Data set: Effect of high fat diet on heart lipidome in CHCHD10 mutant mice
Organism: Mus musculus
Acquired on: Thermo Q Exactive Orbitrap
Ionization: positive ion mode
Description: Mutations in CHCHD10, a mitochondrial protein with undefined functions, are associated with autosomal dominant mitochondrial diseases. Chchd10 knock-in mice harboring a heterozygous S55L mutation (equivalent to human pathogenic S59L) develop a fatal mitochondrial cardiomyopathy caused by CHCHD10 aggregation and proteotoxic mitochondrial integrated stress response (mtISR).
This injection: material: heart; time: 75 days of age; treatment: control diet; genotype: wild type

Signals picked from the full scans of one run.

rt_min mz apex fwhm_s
22.07 596.5999 1.1e6 9
22.07 764.6742 5.4e5 8
22.07 742.6332 5.3e5 8
22.07 750.6587 5.2e5 8
22.07 407.3148 5.1e5 7
22.07 727.5261 4.5e5 8
22.07 601.5184 4.2e5 9
22.07 1055.7249 3.6e5 9
22.07 692.6539 3.6e5 5
22.07 885.7124 3.4e5 17
22.07 884.7078 2.9e5 8
22.09 1028.7881 2.9e6 9
22.09 577.5184 2.0e6 11
22.09 1033.7429 1.5e6 8
22.09 804.6824 1.5e6 11
22.09 575.5032 6.8e5 11
22.09 736.6438 3.6e5 11
22.09 993.7511 3.6e5 7
22.09 1002.7724 2.9e5 11
22.11 367.3200 3.1e6 9
22.11 733.6148 5.1e5 13
22.11 756.5353 3.7e5 7
22.13 631.5652 5.2e6 8
22.13 635.5003 8.1e5 8
22.13 1052.7618 3.4e5 7
22.15 619.5266 5.8e6 8
22.15 579.5341 5.5e6 8
22.15 313.2731 2.7e6 8
22.15 661.5159 2.6e6 9
22.15 623.5608 2.0e6 8
22.15 753.4270 1.8e6 8
22.15 649.5750 1.2e6 11
22.15 774.3553 9.5e5 9
22.15 594.5810 9.4e5 24
22.15 911.7294 8.9e5 14
22.15 730.5186 6.7e5 8
22.15 674.6051 5.2e5 7
22.15 937.7434 4.5e5 21
22.15 597.5441 3.8e5 7
22.15 814.6876 3.6e5 6
22.15 704.5048 3.2e5 8
22.15 838.6235 3.2e5 14
22.17 581.5507 1.5e6 7
22.17 706.6796 1.1e6 7
22.17 657.5792 9.5e5 8
22.17 732.6127 8.6e5 13
22.17 604.5366 6.6e5 12
22.17 816.6466 4.6e5 8
22.17 682.6330 3.5e5 8
22.19 686.5838 2.3e6 8
22.19 692.6641 1.4e6 12
22.19 563.5389 1.3e6 8
22.19 697.5727 1.3e6 8
22.19 612.6070 8.5e5 9
22.19 1054.8051 5.8e5 15
22.19 755.5876 4.7e5 7
22.19 537.5224 3.4e5 6
22.19 1059.7584 3.2e5 16
22.19 787.6386 3.0e5 7
22.19 555.5340 2.9e5 6
22.21 692.6178 5.4e6 8
22.21 749.7480 3.1e6 12
22.21 735.7322 2.1e6 13
22.21 654.6379 9.1e5 11
22.21 721.7170 6.5e5 13
22.22 872.7085 5.0e6 9
22.22 846.6931 4.0e6 9
22.22 780.6690 9.4e5 13
22.22 894.6903 3.9e5 12
22.22 698.6062 3.4e5 8
22.22 282.2786 3.2e5 34
22.22 684.6499 3.0e5 27
22.24 709.7167 3.3e6 9
22.24 660.5681 2.4e6 9
22.24 586.5916 1.4e6 8
22.24 680.6649 1.1e6 8
22.24 754.6538 8.2e5 11
22.24 668.5811 8.2e5 14
22.24 264.2680 6.7e5 7
22.24 806.6855 6.1e5 29
22.24 369.3510 5.3e5 15
22.24 674.6438 3.2e5 8
22.24 760.6195 3.0e5 7
22.26 723.7323 4.5e6 9
22.26 666.6491 1.9e6 9
22.26 580.6020 1.1e6 9
22.26 695.6985 1.1e6 8
22.26 742.6334 4.1e5 7
22.26 369.3362 3.1e5 11
22.30 843.7303 3.0e6 13
22.30 845.7381 5.0e5 12
22.30 898.7223 4.5e5 21
22.30 846.6350 4.2e5 7
22.32 824.6539 5.8e6 9
22.32 694.5968 1.5e6 11
22.32 771.7358 3.5e5 8
22.34 909.7131 5.1e5 7
22.34 720.6130 5.0e5 9
22.36 749.5468 3.3e6 6
22.36 980.2770 2.6e6 7
22.36 906.7730 2.1e6 29
22.36 844.7343 1.6e6 13
22.36 771.6026 1.5e6 7
22.36 786.6386 1.4e6 8
22.36 933.7928 9.2e5 26
22.36 765.5219 9.0e5 7
22.36 645.4877 6.0e5 12
22.36 800.6530 6.0e5 8
22.36 509.3625 3.8e5 6
22.36 773.6262 3.7e5 7
22.36 603.4411 2.9e5 7
22.38 768.6709 2.2e6 8
22.38 718.6337 1.4e6 15
22.38 626.5895 8.2e5 8
22.38 577.4253 5.4e5 8
22.38 820.7018 5.4e5 13
22.38 535.3782 4.9e5 8
22.38 571.4728 4.5e5 12
22.38 467.3153 4.4e5 7
22.38 1036.7671 4.0e5 6
22.38 441.2993 3.4e5 7
22.38 671.5038 3.1e5 9
22.38 899.7269 2.9e5 20
22.38 399.2523 2.9e5 7
22.40 930.7739 3.0e6 12
22.40 794.6858 2.5e6 9
22.40 680.6176 1.6e6 11
22.40 878.7430 1.2e6 12
22.40 793.5560 6.2e5 14
22.40 591.4409 3.1e5 7
22.40 785.6188 3.0e5 9
22.40 1040.8023 2.9e5 7
22.42 904.7585 4.8e6 11
22.42 830.6619 3.3e6 8
22.42 651.6470 2.2e6 8
22.42 812.6957 1.2e6 9
22.42 621.4867 1.1e6 12
22.42 1014.7860 6.9e5 7
22.42 974.8363 5.0e5 7
22.42 853.7278 4.8e5 13
22.42 385.2729 4.3e5 12
22.42 764.5216 3.5e5 11
22.42 969.7486 3.1e5 5
22.42 627.5701 2.9e5 6
22.44 1030.7995 2.2e6 12
22.44 1004.7878 2.1e6 8
22.44 654.6021 1.7e6 8
22.44 578.5217 1.2e6 16
22.44 676.6583 7.9e5 9
22.44 988.8521 5.9e5 9
22.44 620.5745 5.4e5 8
22.44 887.7278 5.2e5 8
22.44 619.5666 4.5e5 9
22.44 861.7095 4.3e5 6
22.44 663.9480 4.1e5 43
22.44 1014.8689 3.5e5 8
22.44 628.5844 2.9e5 8
22.46 648.6057 2.4e6 7
22.46 644.6338 1.5e6 11
22.46 613.5710 1.2e6 9
22.46 744.6472 9.6e5 11
22.46 886.7230 5.3e5 9
22.46 819.6270 4.6e5 6
22.46 881.4720 4.3e5 8
22.46 860.7041 3.8e5 7
22.46 960.8196 3.5e5 14
22.46 646.6124 2.8e5 11
22.48 624.6280 4.7e6 8
22.48 668.6538 4.6e6 8
22.48 662.6432 2.3e6 11
22.48 1056.8195 1.8e6 9
22.48 797.6409 8.6e5 8
22.48 726.6361 7.1e5 6
22.48 841.6803 5.3e5 8
22.48 706.6328 4.5e5 8
22.48 666.6384 4.4e5 5
22.48 784.5843 4.1e5 19
22.50 723.7319 2.5e6 7
22.50 737.7476 2.2e6 8
22.50 680.6647 1.5e6 8
22.50 673.5176 1.2e6 9
22.50 658.6108 1.1e6 6
22.50 695.5017 5.0e5 6
22.50 698.6628 4.3e5 8
22.50 585.4864 4.0e5 6
22.50 647.5591 3.4e5 7
22.50 840.7258 3.1e5 9
22.50 748.5259 2.8e5 25
22.50 995.7651 2.8e5 7
22.52 608.6693 4.5e6 8
22.52 700.6233 1.2e6 7
22.52 694.6811 1.0e6 7
22.52 600.6048 7.0e5 7
22.52 915.7830 4.6e5 13
22.54 547.4716 2.8e6 9
22.54 766.6902 2.4e6 7
22.54 1058.8136 1.9e6 9
22.54 778.6894 1.6e6 7
22.54 738.6587 1.6e6 6
22.54 792.7055 1.3e6 8
